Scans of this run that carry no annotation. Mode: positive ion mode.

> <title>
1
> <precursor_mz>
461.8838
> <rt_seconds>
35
|mz|Int.|
|-----|-----|
|74.094|9|
|76.075|13|
|107.089|3|
|119.085|48|
|120.089|38|
|129.054|4|
|135.079|13|
|207.040|7|
|263.121|2|
|278.105|4|
|282.135|15|
|283.139|9|
|296.114|4|
|341.020|26|
|402.045|3|
|416.213|100|
|416.237|22|
|417.191|22|
|417.217|38|
|445.123|22|
|445.172|8|
|445.230|11|

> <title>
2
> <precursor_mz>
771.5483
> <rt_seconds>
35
|mz|Int.|
|-----|-----|
|303.192|1|
|376.261|43|
|377.263|100|
|378.267|90|
|379.268|42|
|393.286|24|
|394.289|49|
|395.292|49|
|395.741|1|
|396.294|20|
|753.514|2|
|754.519|23|
|771.544|53|

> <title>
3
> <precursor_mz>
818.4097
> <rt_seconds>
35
|mz|Int.|
|-----|-----|
|105.071|2|
|119.086|13|
|135.081|3|
|267.122|2|
|281.139|6|
|295.120|1|
|387.180|31|
|397.202|2|
|404.208|17|
|413.894|1|
|415.212|100|
|432.239|54|
|818.408|42|

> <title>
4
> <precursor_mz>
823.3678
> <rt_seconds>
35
|mz|Int.|
|-----|-----|
|409.162|27|
|437.194|100|
|823.366|30|

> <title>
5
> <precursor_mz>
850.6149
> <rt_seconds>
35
|mz|Int.|
|-----|-----|
|376.262|13|
|414.205|1|
|475.365|100|
|790.458|3|
|850.614|12|

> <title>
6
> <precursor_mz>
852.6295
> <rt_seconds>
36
|mz|Int.|
|-----|-----|
|102.129|3|
|437.194|21|
|438.198|21|
|475.367|2|
|476.368|4|
|477.380|100|
|852.632|13|

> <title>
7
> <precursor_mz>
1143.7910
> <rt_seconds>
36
|mz|Int.|
|-----|-----|
|376.260|51|
|393.287|89|
|751.512|29|
|768.537|100|
|1143.786|37|

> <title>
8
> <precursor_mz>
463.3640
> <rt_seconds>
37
|mz|Int.|
|-----|-----|
|88.114|72|
|376.261|17|
|463.364|100|

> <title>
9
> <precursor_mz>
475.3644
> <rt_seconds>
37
|mz|Int.|
|-----|-----|
|59.063|1|
|83.087|1|
|88.113|2|
|100.113|7|
|119.086|1|
|292.203|1|
|293.186|2|
|302.188|3|
|376.260|84|
|415.210|1|
|416.215|2|
|473.860|1|
|475.364|100|

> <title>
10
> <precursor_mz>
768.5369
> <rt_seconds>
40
|mz|Int.|
|-----|-----|
|302.187|1|
|375.068|1|
|376.261|100|
|393.287|75|
|751.512|17|
|768.539|25|

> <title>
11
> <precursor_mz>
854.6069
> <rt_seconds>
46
|mz|Int.|
|-----|-----|
|88.113|5|
|437.202|1|
|438.189|2|
|438.207|1|
|463.366|100|
|478.379|1|
|479.363|64|
|854.605|16|

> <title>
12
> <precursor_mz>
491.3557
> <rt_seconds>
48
|mz|Int.|
|-----|-----|
|59.064|2|
|88.114|1|
|100.113|5|
|102.129|1|
|116.144|1|
|207.112|2|
|224.139|3|
|290.182|1|
|308.197|22|
|351.131|1|
|374.244|19|
|377.327|1|
|390.248|1|
|391.032|1|
|392.253|59|
|400.286|1|
|408.210|1|
|430.986|1|
|431.157|1|
|431.208|2|
|473.235|1|
|491.359|100|

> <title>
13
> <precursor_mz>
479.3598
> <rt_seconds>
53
|mz|Int.|
|-----|-----|
|88.113|18|
|89.117|1|
|102.126|1|
|103.130|1|
|308.188|1|
|308.202|1|
|358.963|1|
|374.237|1|
|392.254|5|
|419.213|1|
|419.234|1|
|434.180|1|
|444.327|2|
|462.328|3|
|477.858|1|
|479.359|100|

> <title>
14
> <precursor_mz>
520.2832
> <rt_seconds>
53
|mz|Int.|
|-----|-----|
|88.113|34|
|100.116|2|
|133.088|1|
|230.268|1|
|258.000|1|
|381.873|1|
|399.985|2|
|423.355|1|
|460.136|1|
|503.203|2|
|503.311|3|
|520.284|100|

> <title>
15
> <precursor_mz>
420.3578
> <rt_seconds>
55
|mz|Int.|
|-----|-----|
|85.028|12|
|88.113|69|
|149.024|32|
|227.191|12|
|255.989|25|
|297.011|21|
|309.049|19|
|313.003|49|
|313.010|19|
|313.025|14|
|319.202|9|
|325.037|100|
|337.173|10|
|338.212|20|
|359.963|38|
|367.337|13|
|385.259|47|
|385.310|16|
|385.342|57|
|403.138|24|
|403.161|43|
|420.356|88|

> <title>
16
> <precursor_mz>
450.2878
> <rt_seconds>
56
|mz|Int.|
|-----|-----|
|88.112|1|
|91.059|1|
|119.086|20|
|119.121|1|
|135.079|1|
|149.034|1|
|230.246|1|
|272.136|1|
|329.205|1|
|367.187|1|
|392.208|1|
|406.213|1|
|406.233|3|
|420.247|1|
|433.178|48|
|450.291|100|

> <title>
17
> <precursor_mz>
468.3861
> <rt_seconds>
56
|mz|Int.|
|-----|-----|
|88.111|8|
|89.060|14|
|102.126|1|
|133.088|21|
|177.114|13|
|184.075|29|
|221.138|6|
|230.251|8|
|231.254|9|
|239.143|2|
|283.177|100|
|433.300|4|
|450.306|2|
|451.357|37|
|451.381|8|

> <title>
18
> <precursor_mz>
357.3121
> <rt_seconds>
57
|mz|Int.|
|-----|-----|
|55.058|1|
|58.078|3|
|59.064|100|
|88.113|19|
|89.117|2|
|122.067|2|
|176.953|5|
|214.954|4|
|227.125|5|
|228.129|6|
|228.135|4|
|256.958|7|
|284.180|6|
|296.909|4|
|296.997|1|
|316.188|3|
|321.222|16|
|339.243|5|
|340.178|6|
|340.260|9|
|357.311|94|

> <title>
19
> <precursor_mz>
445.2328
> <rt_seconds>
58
|mz|Int.|
|-----|-----|
|59.064|16|
|102.129|1|
|119.090|2|
|189.030|1|
|202.962|1|
|220.980|2|
|262.922|2|
|262.950|1|
|262.969|1|
|267.218|1|
|280.990|2|
|333.115|4|
|338.950|1|
|341.012|5|
|353.179|3|
|384.972|2|
|428.286|4|
|428.309|4|
|445.236|100|

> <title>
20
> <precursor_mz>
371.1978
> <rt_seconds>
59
|mz|Int.|
|-----|-----|
|59.063|29|
|88.112|7|
|102.129|2|
|109.106|1|
|111.045|3|
|123.119|2|
|129.056|5|
|147.063|4|
|168.097|1|
|267.006|2|
|268.262|100|
|293.177|3|
|298.170|2|
|311.033|2|
|311.133|2|
|329.173|2|
|353.266|1|
|353.314|3|
|354.165|3|
|354.209|2|
|354.229|6|
|371.198|46|

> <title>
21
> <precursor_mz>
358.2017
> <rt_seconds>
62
|mz|Int.|
|-----|-----|
|59.064|7|
|88.114|4|
|98.977|4|
|102.129|4|
|149.025|4|
|151.050|2|
|165.067|2|
|167.083|1|
|196.917|3|
|197.082|1|
|214.957|2|
|228.102|3|
|229.039|5|
|256.965|37|
|265.067|2|
|297.988|4|
|298.188|2|
|313.146|6|
|323.294|2|
|341.095|100|
|341.189|4|
|358.204|18|

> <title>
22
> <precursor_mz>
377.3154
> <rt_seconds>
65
|mz|Int.|
|-----|-----|
|81.071|1|
|98.976|5|
|123.116|5|
|196.926|3|
|214.954|2|
|217.054|2|
|238.177|4|
|256.964|100|
|261.045|4|
|274.977|3|
|286.222|1|
|304.226|21|
|317.021|8|
|377.317|69|

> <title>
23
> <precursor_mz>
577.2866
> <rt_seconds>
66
|mz|Int.|
|-----|-----|
|59.062|6|
|88.110|1|
|133.089|1|
|151.029|1|
|277.215|7|
|322.251|3|
|413.021|4|
|447.241|2|
|495.190|6|
|497.415|2|
|497.443|3|
|517.150|2|
|560.382|27|
|577.287|100|

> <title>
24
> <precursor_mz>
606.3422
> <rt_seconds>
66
|mz|Int.|
|-----|-----|
|88.114|11|
|327.209|3|
|367.191|12|
|503.195|3|
|509.421|3|
|526.422|5|
|526.440|14|
|547.231|3|
|550.260|3|
|606.338|100|

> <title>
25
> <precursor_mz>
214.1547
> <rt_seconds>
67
|mz|Int.|
|-----|-----|
|59.063|11|
|77.035|8|
|85.036|5|
|85.044|8|
|88.114|5|
|113.033|27|
|113.044|7|
|113.952|5|
|127.088|39|
|128.096|2|
|131.075|7|
|131.087|5|
|154.136|5|
|155.017|2|
|155.085|35|
|197.094|8|
|197.127|66|
|214.153|100|

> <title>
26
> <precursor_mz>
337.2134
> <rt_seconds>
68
|mz|Int.|
|-----|-----|
|58.073|1|
|59.063|100|
|98.977|4|
|194.089|3|
|201.040|3|
|212.102|2|
|212.135|4|
|216.946|19|
|236.140|1|
|254.145|6|
|256.976|4|
|277.039|10|
|279.097|10|
|309.299|5|
|319.268|1|
|320.204|2|
|320.211|6|
|320.276|3|
|337.211|87|

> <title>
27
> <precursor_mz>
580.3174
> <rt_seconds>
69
|mz|Int.|
|-----|-----|
|88.114|26|
|301.121|2|
|301.141|6|
|302.151|2|
|394.341|1|
|580.322|100|

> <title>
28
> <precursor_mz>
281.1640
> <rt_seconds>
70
|mz|Int.|
|-----|-----|
|57.071|7|
|98.975|7|
|109.100|4|
|121.027|4|
|122.031|4|
|123.034|4|
|127.087|5|
|149.023|62|
|150.027|88|
|151.028|100|
|158.996|5|
|160.992|5|
|197.109|7|
|198.124|5|
|202.059|4|
|206.089|10|
|207.093|16|
|239.149|7|
|245.225|5|
|263.139|5|
|263.240|5|
|281.167|41|

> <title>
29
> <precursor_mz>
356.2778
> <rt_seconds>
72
|mz|Int.|
|-----|-----|
|59.062|26|
|59.077|4|
|88.112|14|
|89.063|4|
|100.111|4|
|109.098|4|
|121.065|15|
|133.098|11|
|151.106|5|
|151.145|10|
|165.089|28|
|177.088|9|
|227.126|85|
|227.154|4|
|303.267|5|
|320.255|100|
|321.272|32|
|339.214|8|
|339.246|8|
|339.286|44|
|339.322|5|
|356.276|55|

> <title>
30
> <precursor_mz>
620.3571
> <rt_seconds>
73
|mz|Int.|
|-----|-----|
|88.114|18|
|102.127|1|
|133.085|4|
|321.233|1|
|415.232|2|
|523.401|1|
|523.414|2|
|523.428|1|
|540.413|3|
|540.442|13|
|540.483|1|
|562.468|2|
|603.394|2|
|603.416|8|
|620.361|100|

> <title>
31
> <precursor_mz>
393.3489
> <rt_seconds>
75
|mz|Int.|
|-----|-----|
|123.117|2|
|149.022|1|
|209.128|2|
|254.210|1|
|292.203|1|
|293.185|2|
|302.186|5|
|320.258|5|
|358.248|1|
|376.260|100|
|393.347|25|

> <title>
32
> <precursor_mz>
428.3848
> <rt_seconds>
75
|mz|Int.|
|-----|-----|
|59.062|28|
|88.113|50|
|102.128|24|
|165.091|7|
|267.166|9|
|271.144|12|
|271.157|5|
|299.147|13|
|341.202|4|
|368.179|4|
|383.359|6|
|428.387|100|

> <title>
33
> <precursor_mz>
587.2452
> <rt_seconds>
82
|mz|Int.|
|-----|-----|
|59.063|8|
|59.074|2|
|184.076|10|
|404.864|2|
|441.281|2|
|464.088|1|
|465.178|2|
|587.249|100|

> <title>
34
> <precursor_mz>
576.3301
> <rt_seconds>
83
|mz|Int.|
|-----|-----|
|88.113|31|
|177.111|1|
|435.249|3|
|455.184|1|
|472.133|1|
|479.183|1|
|479.394|9|
|496.421|13|
|516.262|1|
|518.319|1|
|531.186|1|
|533.229|3|
|559.404|1|
|574.520|1|
|576.333|100|

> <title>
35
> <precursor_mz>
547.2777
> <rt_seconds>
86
|mz|Int.|
|-----|-----|
|59.064|18|
|89.061|3|
|121.065|3|
|133.088|10|
|177.112|3|
|184.076|11|
|210.113|4|
|247.215|3|
|248.202|3|
|291.233|7|
|292.235|13|
|383.150|12|
|403.232|4|
|404.234|11|
|425.155|8|
|426.974|4|
|427.137|6|
|450.381|4|
|529.363|14|
|530.183|4|
|530.379|79|
|547.276|100|

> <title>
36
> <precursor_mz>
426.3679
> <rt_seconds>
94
|mz|Int.|
|-----|-----|
|59.062|9|
|83.086|1|
|85.030|2|
|88.114|9|
|97.078|1|
|100.112|11|
|102.128|2|
|181.051|1|
|325.162|1|
|325.181|1|
|367.195|100|
|368.200|20|
|390.301|2|
|391.220|3|
|409.265|6|
|409.300|3|
|409.324|3|
|426.362|96|

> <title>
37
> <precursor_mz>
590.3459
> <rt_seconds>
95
|mz|Int.|
|-----|-----|
|88.114|24|
|121.066|1|
|133.083|1|
|283.175|1|
|291.233|2|
|367.193|1|
|442.166|2|
|447.252|1|
|483.180|1|
|486.124|1|
|486.150|8|
|486.178|1|
|493.409|6|
|503.234|2|
|510.433|10|
|530.126|2|
|530.154|2|
|531.226|1|
|555.313|1|
|573.403|5|
|588.460|1|
|590.347|100|

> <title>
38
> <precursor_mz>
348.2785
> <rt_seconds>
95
|mz|Int.|
|-----|-----|
|81.070|4|
|88.114|13|
|98.985|31|
|100.111|11|
|113.063|14|
|174.998|12|
|176.994|21|
|189.178|5|
|201.111|5|
|223.106|5|
|252.994|36|
|254.999|32|
|258.165|8|
|276.898|6|
|313.222|6|
|313.239|12|
|313.273|6|
|313.292|6|
|331.002|93|
|331.195|4|
|331.237|6|
|348.281|100|

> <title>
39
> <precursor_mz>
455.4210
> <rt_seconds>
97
|mz|Int.|
|-----|-----|
|59.062|8|
|62.065|2|
|88.113|41|
|135.086|6|
|283.282|7|
|313.265|7|
|313.287|2|
|314.278|100|
|367.201|8|
|373.206|50|
|394.260|8|
|420.307|17|
|437.293|70|

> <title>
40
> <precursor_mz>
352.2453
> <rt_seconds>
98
|mz|Int.|
|-----|-----|
|81.018|9|
|84.087|5|
|88.111|8|
|136.071|5|
|149.029|7|
|150.090|5|
|165.113|10|
|179.129|11|
|192.139|5|
|193.136|8|
|193.158|4|
|194.117|26|
|195.118|5|
|207.159|4|
|208.125|12|
|222.146|14|
|223.122|9|
|231.921|5|
|236.178|5|
|279.109|4|
|335.281|36|
|352.241|100|

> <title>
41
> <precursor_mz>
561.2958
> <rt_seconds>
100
|mz|Int.|
|-----|-----|
|59.064|9|
|133.087|1|
|306.256|2|
|397.151|1|
|423.092|1|
|474.266|2|
|498.261|2|
|500.950|1|
|501.112|8|
|501.136|2|
|501.178|14|
|503.146|2|
|544.384|1|
|544.410|2|
|559.511|2|
|561.297|100|

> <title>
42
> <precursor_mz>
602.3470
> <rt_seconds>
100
|mz|Int.|
|-----|-----|
|83.090|1|
|100.112|8|
|105.073|2|
|119.047|1|
|119.083|2|
|249.111|4|
|298.110|1|
|369.170|1|
|383.181|2|
|383.200|1|
|415.261|1|
|416.256|3|
|417.239|1|
|417.268|1|
|485.271|1|
|499.238|2|
|503.244|16|
|543.258|1|
|544.316|2|
|544.335|3|
|585.442|1|
|602.349|100|

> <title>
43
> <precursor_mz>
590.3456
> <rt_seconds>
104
|mz|Int.|
|-----|-----|
|88.114|24|
|146.986|1|
|473.266|1|
|486.149|2|
|493.406|8|
|503.292|1|
|510.439|12|
|528.101|1|
|528.111|1|
|528.130|2|
|528.156|1|
|530.183|1|
|530.357|1|
|532.339|3|
|546.232|1|
|555.316|1|
|573.187|1|
|573.263|2|
|573.396|3|
|573.435|1|
|588.473|1|
|590.348|100|

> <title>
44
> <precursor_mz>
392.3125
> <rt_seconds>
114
|mz|Int.|
|-----|-----|
|71.089|2|
|88.113|4|
|121.028|2|
|123.082|2|
|149.023|50|
|150.027|26|
|164.102|2|
|167.034|4|
|168.037|4|
|178.120|2|
|220.170|2|
|250.176|3|
|262.176|16|
|271.938|14|
|272.936|2|
|276.195|14|
|280.165|4|
|309.197|2|
|331.998|2|
|350.993|4|
|374.310|7|
|392.313|100|

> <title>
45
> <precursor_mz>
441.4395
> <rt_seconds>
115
|mz|Int.|
|-----|-----|
|59.067|7|
|88.113|100|
|100.107|4|
|102.129|5|
|172.946|8|
|212.234|14|
|214.961|4|
|260.916|5|
|319.204|7|
|321.203|7|
|354.231|6|
|354.319|6|
|367.197|39|
|381.214|11|
|383.195|6|
|383.300|15|
|383.310|11|
|383.320|7|
|423.290|10|
|424.346|5|
|424.365|13|
|441.435|97|

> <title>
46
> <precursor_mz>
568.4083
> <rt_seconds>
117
|mz|Int.|
|-----|-----|
|104.108|2|
|184.073|13|
|492.346|7|
|510.355|100|
|568.408|13|

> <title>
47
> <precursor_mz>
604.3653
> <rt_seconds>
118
|mz|Int.|
|-----|-----|
|88.113|13|
|88.123|3|
|104.109|1|
|203.006|1|
|369.231|1|
|374.298|1|
|441.319|2|
|463.340|10|
|473.268|1|
|507.247|1|
|507.417|3|
|507.427|3|
|512.603|1|
|524.449|7|
|524.474|1|
|532.334|6|
|533.354|1|
|574.320|2|
|587.405|1|
|604.363|100|

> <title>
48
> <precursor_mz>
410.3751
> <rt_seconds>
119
|mz|Int.|
|-----|-----|
|59.063|32|
|88.114|2|
|129.075|2|
|132.140|5|
|149.024|2|
|169.034|1|
|239.156|1|
|262.988|1|
|309.208|1|
|323.234|2|
|369.215|4|
|375.257|10|
|393.257|4|
|393.329|1|
|393.341|2|
|410.374|100|

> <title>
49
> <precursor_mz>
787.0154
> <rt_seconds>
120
|mz|Int.|
|-----|-----|
|104.109|2|
|435.395|1|
|473.261|26|
|524.352|2|
|532.335|100|
|533.333|2|
|533.355|1|
|548.310|1|
|787.012|28|

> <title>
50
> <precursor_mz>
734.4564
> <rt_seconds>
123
|mz|Int.|
|-----|-----|
|88.112|8|
|184.074|14|
|262.083|2|
|473.263|3|
|516.352|2|
|527.202|3|
|532.336|13|
|533.337|4|
|549.339|1|
|616.177|14|
|630.299|8|
|630.326|5|
|649.390|1|
|671.309|1|
|672.185|3|
|674.198|2|
|674.232|3|
|674.296|3|
|674.337|2|
|674.469|3|
|690.393|1|
|734.460|100|

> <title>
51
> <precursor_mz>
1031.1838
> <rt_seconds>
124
|mz|Int.|
|-----|-----|
|104.109|10|
|510.350|9|
|532.313|2|
|532.334|14|
|533.358|1|
|613.450|4|
|866.337|1|
|902.979|4|
|969.444|5|
|971.530|14|
|1000.363|6|
|1001.504|9|
|1010.681|2|
|1019.677|6|
|1020.698|5|
|1031.188|100|

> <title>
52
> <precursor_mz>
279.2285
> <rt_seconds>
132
|mz|Int.|
|-----|-----|
|54.991|2|
|98.977|100|
|121.033|5|
|125.059|2|
|136.926|2|
|149.024|99|
|158.997|44|
|159.034|63|
|171.041|2|
|173.050|4|
|177.038|2|
|177.943|2|
|196.055|2|
|196.110|2|
|201.047|51|
|205.088|10|
|219.020|5|
|219.055|17|
|219.089|15|
|237.171|2|
|262.158|4|
|277.208|2|

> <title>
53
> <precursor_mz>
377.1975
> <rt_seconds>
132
|mz|Int.|
|-----|-----|
|59.063|1|
|81.074|1|
|84.078|1|
|123.120|1|
|214.958|2|
|256.967|14|
|257.000|1|
|280.925|1|
|295.195|69|
|299.191|2|
|304.904|3|
|313.201|1|
|317.016|1|
|317.187|5|
|335.172|1|
|336.225|10|
|340.767|1|
|349.258|1|
|354.232|1|
|359.236|1|
|377.198|100|

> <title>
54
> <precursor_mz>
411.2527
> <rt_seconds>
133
|mz|Int.|
|-----|-----|
|59.064|1|
|266.102|2|
|268.111|1|
|295.197|3|
|306.141|4|
|308.159|9|
|310.170|100|
|328.176|4|
|351.195|17|
|351.220|3|
|353.234|1|
|370.193|3|
|370.230|2|
|411.254|22|

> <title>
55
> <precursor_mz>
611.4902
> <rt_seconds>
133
|mz|Int.|
|-----|-----|
|294.262|1|
|295.195|97|
|313.205|4|
|355.220|5|
|551.435|100|
|569.458|2|

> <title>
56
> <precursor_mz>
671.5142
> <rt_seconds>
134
|mz|Int.|
|-----|-----|
|295.195|76|
|313.206|4|
|355.217|8|
|551.436|100|
|569.446|2|
|611.457|25|

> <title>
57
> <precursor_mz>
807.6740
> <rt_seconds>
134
|mz|Int.|
|-----|-----|
|124.997|1|
|184.075|5|
|295.196|61|
|413.259|2|
|431.105|2|
|551.157|2|
|551.433|100|
|569.432|2|
|649.401|6|
|687.353|6|
|687.373|5|
|746.388|2|
|747.308|1|
|747.375|7|
|747.413|4|
|747.441|4|
|747.472|2|
|747.494|7|
|776.819|2|
|807.671|58|

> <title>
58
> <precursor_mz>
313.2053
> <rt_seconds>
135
|mz|Int.|
|-----|-----|
|59.062|1|
|91.056|15|
|149.023|23|
|205.085|6|
|295.193|100|
|313.204|5|

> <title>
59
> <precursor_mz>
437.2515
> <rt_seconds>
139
|mz|Int.|
|-----|-----|
|88.116|2|
|102.128|4|
|149.024|5|
|256.967|33|
|295.198|16|
|295.217|2|
|317.026|6|
|336.185|6|
|338.212|2|
|338.249|6|
|349.286|2|
|350.224|3|
|377.004|2|
|377.029|2|
|377.048|8|
|377.092|2|
|377.198|100|
|377.236|5|
|392.282|8|
|419.355|3|
|420.308|3|
|437.247|20|

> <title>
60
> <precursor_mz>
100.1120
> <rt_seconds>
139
|mz|Int.|
|-----|-----|
|53.003|1|
|53.043|3|
|55.057|100|
|58.068|3|
|59.065|1|
|83.088|76|
|100.114|82|

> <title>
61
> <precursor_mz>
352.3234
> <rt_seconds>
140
|mz|Int.|
|-----|-----|
|59.064|5|
|67.053|5|
|81.072|8|
|83.086|7|
|84.076|5|
|88.120|8|
|115.042|7|
|133.094|5|
|151.145|3|
|163.118|3|
|193.159|4|
|195.121|4|
|225.135|8|
|251.059|4|
|251.149|4|
|269.160|6|
|269.167|6|
|279.095|18|
|307.316|5|
|310.147|15|
|335.294|61|
|352.318|100|

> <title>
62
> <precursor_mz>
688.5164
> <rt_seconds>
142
|mz|Int.|
|-----|-----|
|133.086|5|
|171.103|1|
|184.076|2|
|221.145|1|
|227.119|2|
|227.134|1|
|309.187|1|
|371.235|1|
|395.387|1|
|397.222|15|
|415.229|6|
|415.244|4|
|483.367|18|
|503.306|12|
|573.182|3|
|628.336|3|
|628.383|1|
|653.438|5|
|653.463|27|
|671.290|4|
|671.474|9|
|688.517|100|

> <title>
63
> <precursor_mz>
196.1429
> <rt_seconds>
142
|mz|Int.|
|-----|-----|
|54.941|6|
|69.961|5|
|69.966|5|
|71.942|15|
|73.031|5|
|85.081|4|
|91.051|4|
|109.054|1|
|112.054|11|
|113.952|100|
|113.987|1|
|131.966|5|
|151.104|12|
|154.068|3|
|154.100|13|
|154.977|77|
|155.049|8|
|179.091|8|
|179.104|11|
|179.129|1|
|196.145|22|

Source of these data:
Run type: pooled QC
Title: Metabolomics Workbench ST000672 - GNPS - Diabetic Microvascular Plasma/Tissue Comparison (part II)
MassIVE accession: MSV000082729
